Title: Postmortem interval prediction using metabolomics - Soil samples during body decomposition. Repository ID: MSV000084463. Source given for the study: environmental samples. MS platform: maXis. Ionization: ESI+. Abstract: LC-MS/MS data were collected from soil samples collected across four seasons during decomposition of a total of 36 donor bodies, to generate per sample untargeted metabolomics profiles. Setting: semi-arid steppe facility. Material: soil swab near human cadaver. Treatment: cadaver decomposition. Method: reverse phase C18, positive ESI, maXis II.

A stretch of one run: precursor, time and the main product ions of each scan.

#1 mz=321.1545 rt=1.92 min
Product m/z, norm. int.
321.152, 100
303.142, 36
97.028, 10
304.147, 10
319.100, 9
304.087, 9
155.073, 8
290.108, 6
313.057, 6
296.871, 6
216.980, 5
319.137, 5
255.047, 5
303.211, 2

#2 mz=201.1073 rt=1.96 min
Product m/z, norm. int.
201.109, 100
183.103, 65
165.093, 24
167.029, 15
167.069, 12
173.019, 11
140.061, 9
176.982, 9
159.095, 8
155.108, 8
185.063, 8
169.036, 5

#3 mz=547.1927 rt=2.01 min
Product m/z, norm. int.
337.102, 100
338.106, 17
233.076, 13
339.111, 3
231.081, 3
336.966, 2
233.007, 2
237.131, 2
381.047, 2

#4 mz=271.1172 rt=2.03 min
Product m/z, norm. int.
271.120, 100
212.076, 10
254.092, 10
228.100, 8
199.035, 8
123.048, 8
139.043, 7
193.120, 7
156.044, 7
235.130, 7
240.999, 6
165.090, 5
170.994, 5
235.158, 5

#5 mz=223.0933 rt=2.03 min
Product m/z, norm. int.
223.090, 100
163.108, 11
125.071, 11
207.138, 8
207.096, 7
189.132, 7
83.051, 6
95.998, 6
177.094, 5

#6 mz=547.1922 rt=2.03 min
Product m/z, norm. int.
337.101, 100
338.109, 18
233.082, 13
234.085, 5
337.014, 3
349.106, 2
179.100, 2
237.223, 2
227.039, 2

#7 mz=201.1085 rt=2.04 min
Product m/z, norm. int.
183.113, 100
167.074, 99
95.054, 88
185.066, 54
158.975, 46
183.086, 41
153.118, 25

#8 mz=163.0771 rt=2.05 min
Product m/z, norm. int.
163.076, 100
105.035, 46
123.078, 11
106.040, 10

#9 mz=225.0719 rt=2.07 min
Product m/z, norm. int.
225.073, 100
208.130, 16
169.016, 15
143.105, 14
95.044, 13
106.995, 12
105.034, 12
129.095, 11
141.957, 11
150.097, 11
164.071, 10
191.133, 10
197.013, 8
207.138, 7

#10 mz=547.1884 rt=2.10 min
Product m/z, norm. int.
337.103, 100
338.107, 26
233.078, 17
337.016, 7
339.103, 5
336.970, 3
181.090, 3
329.105, 3
241.021, 3
291.089, 2
335.171, 2
344.133, 2
545.122, 2
303.055, 2

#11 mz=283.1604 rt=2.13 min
Product m/z, norm. int.
271.066, 100
85.033, 83
249.163, 82
199.174, 80
139.104, 74
95.086, 72
213.138, 72
163.136, 69
166.162, 66
227.213, 66
232.088, 65
245.222, 61
265.159, 56
196.070, 53

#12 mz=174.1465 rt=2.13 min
Product m/z, norm. int.
121.073, 100
127.053, 95
133.010, 85
150.016, 85
139.018, 72
156.131, 63

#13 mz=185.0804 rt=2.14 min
Product m/z, norm. int.
185.078, 100
153.056, 23
170.056, 16
88.050, 11
154.069, 9
178.984, 8
153.018, 7
169.111, 7
168.099, 6
93.048, 5

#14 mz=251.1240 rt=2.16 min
Product m/z, norm. int.
251.124, 100
165.089, 6
235.088, 5
83.022, 4
211.093, 4
125.134, 4
240.058, 4
181.098, 3
177.057, 3
245.047, 2
149.089, 2
235.187, 2
215.018, 1

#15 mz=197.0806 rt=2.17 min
Product m/z, norm. int.
197.078, 100
179.074, 31
181.087, 10
111.033, 10
179.105, 8
181.072, 7
107.087, 7
121.054, 7
151.037, 6
149.982, 6
179.009, 6
125.048, 5
152.040, 5
182.058, 4

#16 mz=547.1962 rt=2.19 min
Product m/z, norm. int.
337.104, 100
338.109, 24
233.077, 16
337.023, 6
339.103, 5
307.102, 3
197.120, 3
234.086, 3
338.047, 3
335.193, 2
187.057, 2
320.919, 2
365.088, 2
250.923, 2

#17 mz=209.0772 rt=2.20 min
Product m/z, norm. int.
209.076, 100
149.030, 11
166.059, 10
194.010, 9
178.066, 8
149.050, 8
194.060, 8
181.086, 7
94.034, 7
147.076, 7
151.033, 6
190.092, 5
105.022, 5

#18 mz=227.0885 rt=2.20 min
Product m/z, norm. int.
227.087, 100
178.065, 14
209.071, 13
167.069, 12
209.105, 12
195.068, 11
191.092, 9
105.033, 8
119.035, 8
163.035, 8
112.014, 8
211.094, 7
178.027, 7
109.090, 6

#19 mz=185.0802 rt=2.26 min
Product m/z, norm. int.
185.076, 100
125.062, 44
153.052, 26
153.040, 21
165.069, 18
133.057, 14
139.028, 14
154.046, 14
167.106, 14
168.070, 13
160.961, 13
154.066, 11
168.102, 9
88.116, 8

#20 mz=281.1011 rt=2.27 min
Product m/z, norm. int.
219.102, 100
185.092, 89
195.022, 87
207.065, 84
223.092, 80
193.076, 75
170.995, 74
176.969, 74
203.101, 74
205.055, 73
97.102, 71
97.964, 69
191.030, 69
264.088, 69

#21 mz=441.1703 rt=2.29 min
Product m/z, norm. int.
441.170, 100
233.076, 27
251.066, 7
169.047, 7
275.091, 7
259.077, 6
137.065, 6
234.063, 6
401.837, 6
346.180, 5
205.080, 5
185.004, 5
215.058, 5
299.058, 5

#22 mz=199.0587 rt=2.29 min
Product m/z, norm. int.
199.057, 100
155.063, 34
140.047, 26
123.045, 19
95.041, 18
153.078, 17
181.109, 17
171.057, 16
197.007, 15
155.043, 14
156.072, 14
181.032, 14
105.039, 13
173.062, 12

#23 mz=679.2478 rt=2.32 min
Product m/z, norm. int.
365.136, 100
337.104, 49
366.135, 23
338.100, 15
365.076, 10
367.146, 5
337.040, 3
367.113, 3
339.098, 3
366.048, 2
243.099, 2

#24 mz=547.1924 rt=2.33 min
Product m/z, norm. int.
337.101, 100
338.108, 17
233.078, 15
181.046, 5
272.103, 3
263.131, 3
329.097, 3
387.161, 2
180.836, 2
241.141, 2
249.030, 2
547.190, 2
335.166, 2

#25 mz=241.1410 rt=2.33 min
Product m/z, norm. int.
153.080, 100
187.070, 74
137.101, 71
181.034, 70
94.064, 69
186.053, 68
139.041, 65
123.084, 60
225.074, 58
205.081, 52
110.053, 50
207.109, 50
223.100, 50
164.030, 43

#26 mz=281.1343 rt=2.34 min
Product m/z, norm. int.
279.124, 100
178.058, 90
244.084, 87
264.129, 78
179.110, 77
98.971, 72
247.247, 72
265.253, 68
164.983, 67
237.076, 66
179.145, 62
241.014, 62
81.073, 61
197.006, 61

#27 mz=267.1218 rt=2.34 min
Product m/z, norm. int.
267.124, 100
249.112, 30
265.116, 16
249.146, 12
250.070, 12
105.034, 11
193.045, 10
248.251, 10
139.074, 9
163.089, 9
138.936, 8
250.118, 8
123.021, 8
159.077, 8

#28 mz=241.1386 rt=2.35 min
Product m/z, norm. int.
241.140, 100
207.136, 20
223.131, 16
195.107, 16
165.081, 9
109.026, 9
223.104, 9
107.029, 8
191.888, 8
217.009, 8
217.025, 8
209.035, 8
135.040, 8
201.044, 8

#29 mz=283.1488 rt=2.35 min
Product m/z, norm. int.
283.149, 100
265.252, 21
249.147, 18
265.126, 13
265.148, 13
281.116, 12
139.107, 12
105.027, 11
153.134, 11
163.157, 11
150.134, 9
157.127, 9
105.059, 8
225.110, 8

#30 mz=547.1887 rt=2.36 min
Product m/z, norm. int.
337.103, 100
338.105, 20
233.074, 12
365.144, 9
163.071, 5
231.074, 4
340.109, 4
267.120, 4
351.143, 3
233.014, 3
338.042, 3
513.112, 3
251.127, 3
149.048, 3

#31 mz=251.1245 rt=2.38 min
Product m/z, norm. int.
233.059, 100
229.088, 82
165.122, 77
192.074, 73
235.095, 73
206.117, 66
232.088, 63
187.078, 61
231.034, 59
227.934, 53
206.091, 51
215.150, 48
233.027, 46
207.069, 44

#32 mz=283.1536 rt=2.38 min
Product m/z, norm. int.
283.151, 100
265.147, 22
281.142, 17
259.021, 14
191.146, 12
97.092, 10
265.110, 9
98.980, 9
153.088, 8
265.053, 8
222.117, 8
265.246, 8
250.134, 7
169.075, 7

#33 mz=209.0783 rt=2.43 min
Product m/z, norm. int.
209.077, 100
149.049, 19
163.106, 12
105.035, 11
177.059, 9
167.024, 9
123.080, 8
162.008, 7
191.096, 6
201.081, 6
116.978, 4
149.855, 3

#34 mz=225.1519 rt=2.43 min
Product m/z, norm. int.
207.131, 100
207.153, 50
179.152, 27
189.095, 23
167.060, 21
123.040, 21
167.049, 21
155.068, 19
191.189, 18
208.158, 18
106.041, 17
207.106, 16
189.060, 15
125.098, 15

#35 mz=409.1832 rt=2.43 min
Product m/z, norm. int.
409.186, 100
407.185, 91
268.080, 37
349.167, 17
111.087, 13
241.133, 13
250.085, 13
293.133, 12
305.014, 12
247.080, 12
391.202, 12
340.204, 11
275.118, 10
171.102, 10

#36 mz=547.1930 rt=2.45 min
Product m/z, norm. int.
337.104, 100
338.108, 16
233.075, 11
235.094, 6
336.996, 5
337.038, 5
284.148, 4
307.133, 4
227.038, 3
283.163, 3
269.110, 3
338.029, 3
181.052, 3
209.045, 3

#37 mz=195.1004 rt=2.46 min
Product m/z, norm. int.
148.086, 100
168.104, 88
154.088, 67
177.059, 51
163.009, 49

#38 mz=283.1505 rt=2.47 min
Product m/z, norm. int.
283.151, 100
281.133, 20
265.140, 18
247.248, 6
247.229, 5
98.068, 4
238.106, 4
126.138, 4
147.116, 4
264.242, 4
257.105, 3
281.072, 3
192.163, 3
105.073, 3

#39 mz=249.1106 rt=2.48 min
Product m/z, norm. int.
231.127, 100
161.098, 46
216.096, 40
95.087, 38
81.070, 38
187.074, 36
168.141, 33
97.025, 32
174.065, 30
233.076, 30
142.064, 29
231.041, 29
163.073, 26
217.073, 26

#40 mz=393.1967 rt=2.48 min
Product m/z, norm. int.
209.076, 100
391.178, 65
323.050, 64
93.033, 60
246.113, 55
176.059, 53
357.236, 51
377.187, 50
83.051, 49
167.075, 48
186.973, 48
123.050, 47
137.059, 45
138.060, 45

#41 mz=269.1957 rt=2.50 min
Product m/z, norm. int.
269.195, 100
112.084, 68
169.094, 23
177.131, 21
253.099, 18
248.091, 17
253.059, 16
241.056, 16
208.145, 14
251.130, 14
199.053, 13
167.049, 13
205.080, 12
207.096, 12

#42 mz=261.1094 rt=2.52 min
Product m/z, norm. int.
227.136, 100
243.117, 87
163.114, 71
242.182, 39
227.164, 38
128.074, 37
98.064, 36
191.109, 36
239.234, 28
152.047, 27
181.112, 26
202.050, 25
225.113, 24
245.137, 24

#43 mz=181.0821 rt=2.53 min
Product m/z, norm. int.
181.085, 100
126.928, 22
135.076, 19
107.047, 17
105.040, 16
95.009, 15
159.965, 15
153.069, 14
152.056, 13
165.125, 12
163.120, 12
121.060, 11
113.962, 11
165.094, 10

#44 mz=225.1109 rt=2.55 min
Product m/z, norm. int.
225.110, 100
139.072, 11
209.117, 10
207.128, 9
179.066, 7
101.066, 7
207.084, 7
147.049, 6
125.097, 6
206.079, 6
98.064, 6
190.081, 5
161.073, 5
207.050, 5

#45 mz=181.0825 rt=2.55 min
Product m/z, norm. int.
181.083, 100
159.967, 42
149.062, 33
159.071, 32
171.969, 30
177.973, 25
151.020, 24
89.944, 21
133.071, 21
153.094, 21
129.055, 21
107.083, 19
163.106, 11
137.062, 10

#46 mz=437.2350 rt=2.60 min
Product m/z, norm. int.
437.230, 100
435.167, 14
261.095, 13
261.114, 13
281.061, 12
201.039, 11
225.097, 10
266.099, 9
227.059, 9
394.084, 9
235.085, 8
243.094, 8
379.070, 8
331.147, 8

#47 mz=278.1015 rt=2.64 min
Product m/z, norm. int.
262.043, 100
262.061, 99
197.008, 78
259.120, 78
105.040, 73
163.079, 71
257.066, 62
202.082, 60
217.073, 59
181.026, 58
199.091, 57
189.110, 56
181.072, 54
219.010, 53

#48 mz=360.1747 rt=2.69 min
Product m/z, norm. int.
163.075, 100
105.027, 33
235.084, 31
207.105, 28
183.063, 25
331.159, 24
164.075, 20
323.146, 19
285.130, 19
109.094, 18
297.062, 18
173.080, 18
237.091, 18
189.060, 18

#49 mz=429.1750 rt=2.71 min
Product m/z, norm. int.
251.125, 100
233.115, 50
179.052, 33
219.104, 23
249.106, 22
201.078, 17
252.130, 13
133.043, 13
191.053, 13
189.074, 12
219.068, 11
387.163, 11
173.099, 10
269.129, 10

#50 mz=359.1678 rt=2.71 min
Product m/z, norm. int.
163.072, 100
249.113, 20
269.044, 17
164.062, 14
167.065, 14
158.090, 13
280.085, 13
235.002, 12
321.160, 12
215.118, 11
259.095, 11
342.206, 11
211.099, 10
121.067, 9

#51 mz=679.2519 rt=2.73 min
Product m/z, norm. int.
365.135, 100
337.102, 54
366.141, 25
338.105, 9
367.166, 5
365.034, 4
339.128, 3
338.044, 3
519.152, 2
337.196, 2
391.069, 2
267.105, 2
269.167, 2

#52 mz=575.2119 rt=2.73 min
Product m/z, norm. int.
365.132, 100
337.104, 86
261.112, 35
338.111, 20
575.219, 14
425.093, 13
366.127, 13
573.189, 12
407.011, 10
233.056, 10
337.048, 10
233.030, 10
338.085, 8
262.083, 8

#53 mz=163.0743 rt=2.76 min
Product m/z, norm. int.
163.073, 100
105.035, 38
85.016, 12
116.987, 9
105.017, 7
130.027, 5

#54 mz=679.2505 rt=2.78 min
Product m/z, norm. int.
365.135, 100
337.104, 58
366.140, 17
338.103, 10
367.156, 5
367.129, 4
366.069, 3
337.041, 2
338.033, 2
360.184, 2

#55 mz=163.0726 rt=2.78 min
Product m/z, norm. int.
163.071, 100
105.034, 29
131.051, 17
106.037, 9
130.061, 9
123.079, 4
106.916, 3

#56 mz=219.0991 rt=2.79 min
Product m/z, norm. int.
219.098, 100
192.059, 35
105.018, 28
215.022, 28
189.089, 27
159.082, 16
189.062, 14
160.081, 13
161.045, 13

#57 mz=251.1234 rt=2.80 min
Product m/z, norm. int.
251.122, 100
173.093, 7
208.122, 7
181.087, 6
211.072, 6
127.111, 6
149.125, 6
215.042, 6
188.073, 5
176.078, 5
113.035, 5
167.048, 5
199.112, 5
171.102, 5

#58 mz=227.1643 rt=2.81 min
Product m/z, norm. int.
209.157, 100
227.162, 65
99.046, 29
211.086, 25
131.056, 25
155.070, 25
149.100, 24
149.053, 23
121.105, 20
127.116, 20
109.095, 18
117.054, 18
151.105, 18
168.105, 18

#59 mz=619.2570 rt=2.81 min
Product m/z, norm. int.
619.248, 100
365.132, 39
307.149, 37
337.109, 26
349.118, 21
323.147, 18
249.111, 16
289.100, 15
308.169, 15
601.328, 13
343.074, 11
526.134, 11
322.041, 11
473.219, 11

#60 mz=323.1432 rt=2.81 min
Product m/z, norm. int.
305.122, 100
321.114, 64
186.967, 63
321.131, 61
179.069, 49
177.082, 49
121.105, 48
163.092, 43
218.983, 43
155.112, 41
271.128, 41
306.112, 41
193.087, 38
267.130, 38

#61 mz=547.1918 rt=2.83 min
Product m/z, norm. int.
337.103, 100
233.079, 20
338.094, 19
307.152, 8
337.035, 8
545.200, 7
545.140, 5
249.105, 5
307.096, 4
311.133, 4
182.054, 4
364.111, 4
335.144, 4
365.127, 4

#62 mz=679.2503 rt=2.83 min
Product m/z, norm. int.
365.133, 100
337.103, 45
366.141, 22
338.108, 9
249.110, 7
367.152, 6
367.213, 3
251.118, 3
339.118, 3
365.201, 3
335.117, 3
199.064, 2
250.111, 2
172.058, 2

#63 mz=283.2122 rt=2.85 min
Product m/z, norm. int.
283.210, 100
112.087, 31
265.141, 9
123.041, 5
198.064, 3
265.250, 3
172.124, 3
237.044, 3
237.004, 3
182.047, 3
253.096, 2
181.023, 2
247.075, 2
245.152, 2

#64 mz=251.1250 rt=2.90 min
Product m/z, norm. int.
251.122, 100
217.074, 16
125.070, 14
173.067, 14
194.095, 13
234.128, 12
234.159, 11
169.084, 11
96.043, 10
193.130, 10
158.996, 10
135.100, 9
208.100, 9
218.077, 9

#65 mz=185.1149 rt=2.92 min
Product m/z, norm. int.
139.107, 100
113.054, 66
142.028, 65
135.029, 51
167.160, 47
88.125, 44
106.076, 43
167.109, 40
121.104, 34
167.136, 32
181.127, 29
124.049, 27
125.094, 26
149.088, 12

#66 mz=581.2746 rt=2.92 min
Product m/z, norm. int.
267.154, 100
337.105, 20
268.160, 15
267.106, 8
265.137, 6
338.101, 4
338.118, 4
249.111, 3
509.172, 3
269.153, 2
365.125, 2
268.104, 2
311.178, 2
266.129, 2

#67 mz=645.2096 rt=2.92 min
Product m/z, norm. int.
181.049, 100
303.116, 21
313.081, 16
343.102, 15
325.092, 15
199.061, 11
182.050, 10
344.108, 7
343.068, 7
315.114, 6
182.020, 5
267.149, 5
180.993, 5
381.210, 5

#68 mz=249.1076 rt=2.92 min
Product m/z, norm. int.
189.084, 100
162.119, 85
216.014, 83
213.103, 82
167.116, 77
159.085, 70
231.114, 69
204.080, 64
197.011, 62
161.079, 61
139.111, 52
160.079, 52
123.085, 49
161.140, 47

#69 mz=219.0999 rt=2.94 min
Product m/z, norm. int.
219.103, 100
201.097, 21
159.080, 18
174.069, 16
173.116, 16
189.086, 15
160.091, 15
175.055, 13
196.999, 13
186.069, 12
105.027, 12
191.105, 12
141.063, 10
175.073, 9

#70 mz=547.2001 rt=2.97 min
Product m/z, norm. int.
285.131, 100
337.100, 30
286.132, 9
267.156, 7
338.108, 5
545.260, 5
319.097, 3
245.071, 2
285.055, 2
305.134, 2
287.136, 2
545.160, 2
337.024, 2
283.123, 2

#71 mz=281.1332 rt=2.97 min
Product m/z, norm. int.
245.140, 100
281.136, 67
227.129, 40
227.060, 28
189.110, 28
171.100, 18
246.141, 18
263.149, 17
129.092, 17
262.114, 16
228.134, 15
263.070, 14
131.088, 13
165.164, 13

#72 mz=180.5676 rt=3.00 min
Product m/z, norm. int.
97.037, 100
119.053, 96
153.137, 84
161.041, 81
147.047, 65
118.942, 64
154.128, 51
171.062, 51

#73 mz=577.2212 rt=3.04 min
Product m/z, norm. int.
577.225, 100
337.102, 68
365.136, 64
338.104, 18
261.108, 18
366.135, 15
251.118, 13
265.142, 12
307.145, 11
267.116, 10
309.159, 9
351.183, 9
308.158, 8
575.192, 8

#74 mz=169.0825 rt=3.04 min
Product m/z, norm. int.
169.079, 100
110.103, 27
125.063, 26
109.028, 23

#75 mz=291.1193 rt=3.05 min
Product m/z, norm. int.
291.121, 100
219.067, 7
289.107, 7
216.119, 5
179.099, 5
263.137, 5
289.155, 4
95.088, 4
209.164, 4
273.109, 4
225.018, 4
272.165, 4
270.999, 4
109.066, 3

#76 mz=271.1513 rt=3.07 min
Product m/z, norm. int.
271.149, 100
269.128, 27
245.066, 21
195.049, 13
252.161, 12
149.060, 12
148.113, 11
99.041, 11
169.084, 10
251.174, 10
253.128, 10
226.079, 10
208.136, 10
263.077, 9

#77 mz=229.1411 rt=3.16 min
Product m/z, norm. int.
229.144, 100
109.100, 10
149.065, 7
142.058, 6
210.129, 6
111.074, 6
155.104, 5
173.117, 5
210.162, 4
157.085, 4
204.962, 4
210.107, 3
185.084, 3
195.130, 3

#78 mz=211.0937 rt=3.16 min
Product m/z, norm. int.
211.093, 100
149.060, 78
105.038, 26
193.069, 17
137.089, 16
113.959, 16
167.019, 15
190.001, 15
135.113, 13
193.163, 13
150.058, 12
105.019, 11
192.131, 10
129.075, 10

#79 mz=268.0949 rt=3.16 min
Product m/z, norm. int.
249.111, 100
249.151, 81
209.123, 71
191.100, 47
251.096, 46
125.061, 45
93.068, 39
210.108, 37
189.075, 34
197.111, 32
127.078, 31
204.072, 30
233.110, 29
195.061, 28

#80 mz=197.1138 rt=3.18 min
Product m/z, norm. int.
197.115, 100
141.050, 10
137.099, 8
105.035, 7
179.096, 6
181.118, 6
140.046, 5
160.987, 5
178.142, 4

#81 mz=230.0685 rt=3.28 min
Product m/z, norm. int.
105.032, 100
230.069, 96
150.066, 70
215.023, 53
197.012, 43
212.095, 41
160.982, 32
211.123, 30
207.052, 27
211.088, 18
167.011, 18
193.158, 18
196.980, 17
227.056, 16

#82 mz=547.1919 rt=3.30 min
Product m/z, norm. int.
337.102, 100
338.110, 23
233.078, 15
338.053, 6
181.049, 3
339.122, 2

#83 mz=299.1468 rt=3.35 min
Product m/z, norm. int.
299.147, 100
149.058, 25
111.080, 20
151.159, 19
230.077, 17
191.116, 16
283.157, 16
297.138, 16
95.091, 15
163.070, 15
281.142, 14
281.215, 14
97.044, 14
133.101, 13

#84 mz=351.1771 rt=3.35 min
Product m/z, norm. int.
349.145, 100
349.198, 49
335.173, 41
233.109, 40
333.175, 40
167.069, 38
209.070, 34
172.095, 32
201.039, 31
213.914, 29
333.209, 28
197.114, 26
133.111, 24
334.209, 23

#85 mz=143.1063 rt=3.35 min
Product m/z, norm. int.
125.095, 100
109.061, 28
83.085, 24

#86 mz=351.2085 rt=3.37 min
Product m/z, norm. int.
349.169, 100
235.090, 68
235.051, 45
293.119, 40
105.033, 29
279.071, 26
294.140, 25
217.053, 24
334.160, 24
250.119, 23
310.063, 23
260.187, 23
149.059, 22
176.098, 22

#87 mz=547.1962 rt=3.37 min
Product m/z, norm. int.
337.102, 100
338.108, 25
335.181, 11
233.079, 10
234.081, 5
339.108, 5
145.089, 3
181.049, 2
365.102, 2
309.120, 2
221.067, 2
337.159, 2
337.008, 2
335.145, 2

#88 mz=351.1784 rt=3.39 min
Product m/z, norm. int.
351.183, 100
235.098, 28
349.169, 23
293.141, 14
173.105, 8
314.249, 7
333.201, 7
290.128, 6
165.071, 6
187.157, 5
251.119, 5
263.123, 5
105.077, 5
212.066, 5

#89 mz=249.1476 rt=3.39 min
Product m/z, norm. int.
231.161, 100
99.083, 79
101.048, 74
233.155, 74
169.855, 62
215.183, 62
213.127, 60
173.088, 59
230.140, 59
124.066, 52
90.905, 51
123.010, 51
159.093, 51
189.104, 51

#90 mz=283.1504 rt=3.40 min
Product m/z, norm. int.
281.189, 100
247.246, 97
265.253, 96
111.081, 85
247.124, 67
281.145, 65
151.083, 59
175.115, 59
223.129, 54
141.170, 54
266.253, 51
159.112, 50
131.053, 49
136.085, 49

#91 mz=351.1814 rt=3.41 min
Product m/z, norm. int.
351.183, 100
235.099, 26
349.158, 19
235.082, 18
277.102, 13
333.166, 8
286.218, 7
127.101, 6
332.236, 5
191.110, 5
161.096, 5
123.050, 5
149.040, 5
293.140, 5
